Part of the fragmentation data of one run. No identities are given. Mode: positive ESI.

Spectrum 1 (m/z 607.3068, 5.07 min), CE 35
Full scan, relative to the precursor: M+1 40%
547.4088:100 548.5002:20 561.1834:3 575.4039:7 579.5350:3 588.5609:3

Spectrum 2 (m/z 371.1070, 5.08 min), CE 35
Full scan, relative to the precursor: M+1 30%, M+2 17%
133.0583:70 177.0336:83 221.0900:19 239.0822:14 265.2446:23 283.1454:38 325.2029:21 327.2108:34 328.1623:20 329.2094:25 329.9792:21 339.9929:18 341.3384:17 347.7798:24 348.6570:16 349.9808:63 351.4312:13 352.4378:100 353.2612:96 355.1655:97 356.8423:23 362.3518:18

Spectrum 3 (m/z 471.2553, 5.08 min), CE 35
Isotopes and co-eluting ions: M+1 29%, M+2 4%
218.0560:23 252.2607:8 277.2697:7 376.9625:7 383.1507:11 385.2507:16 407.3465:7 408.3703:9 417.7898:6 425.3692:59 426.1743:8 426.9894:12 430.0136:100 436.2509:18 441.2869:25 446.2487:16 447.4821:16 452.5209:9 453.3677:47 457.6585:27 461.7544:9 467.7891:6

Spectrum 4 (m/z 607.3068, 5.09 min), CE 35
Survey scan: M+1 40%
547.3879:100 548.4284:47 575.3400:4 576.5546:3 579.3834:4 591.3937:37

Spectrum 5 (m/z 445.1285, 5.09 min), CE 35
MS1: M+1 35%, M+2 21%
285.1281:14 315.2544:20 329.1068:14 341.2192:32 392.9429:56 398.9005:23 400.0557:21 401.2280:89 403.3547:62 404.0137:83 417.2467:14 423.4518:33 424.1715:40 424.9402:18 426.2759:33 427.2523:100 429.0809:74 430.3017:36 431.2545:34 433.3433:87 435.4762:15 436.8058:16

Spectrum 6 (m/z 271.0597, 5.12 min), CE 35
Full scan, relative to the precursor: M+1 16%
119.0350:9 144.9772:13 152.9130:100 163.0201:5 203.1268:25 225.1344:25 229.0457:36 229.9368:12 243.1590:15 253.1820:12

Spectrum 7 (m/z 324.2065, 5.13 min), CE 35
212.1366:3 268.1872:100

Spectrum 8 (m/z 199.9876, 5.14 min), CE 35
158.8790:100

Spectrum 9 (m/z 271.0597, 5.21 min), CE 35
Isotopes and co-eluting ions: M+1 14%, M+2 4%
119.0333:8 121.0904:12 144.9182:13 152.9791:100 154.0314:4 162.8918:8 165.0991:4 183.2096:3 201.0677:4 203.0687:21 210.9690:9 215.0275:4 225.0244:22 226.1375:4 227.1394:4 229.1158:40 230.0302:21 235.2159:4 241.0372:4 243.1685:18 252.0730:4 253.0949:21

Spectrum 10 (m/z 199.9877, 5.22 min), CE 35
158.8763:100

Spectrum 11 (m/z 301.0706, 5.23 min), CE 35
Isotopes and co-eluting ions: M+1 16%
259.9793:5 286.0819:100 287.1091:12

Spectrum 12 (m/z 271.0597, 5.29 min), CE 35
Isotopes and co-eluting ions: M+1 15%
118.9865:4 121.0146:8 144.9525:11 152.9702:100 154.0548:4 175.1382:4 185.1444:5 187.2278:4 201.1930:6 203.1432:17 211.1199:8 215.1153:4 225.1622:15 229.0203:30 230.0090:14 243.0430:14 247.2658:7 253.1322:22

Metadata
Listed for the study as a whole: Petroselinum crispum, blank sample
MS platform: LTQ-FT (Thermo Fisher Scientific)
Sample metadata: cultivar: Paramount; tissue: shoot; treatment: cultivation shelf grown, 34S labeled; organism: Petroselinum crispum
Project: LC-MS analysis of parsley
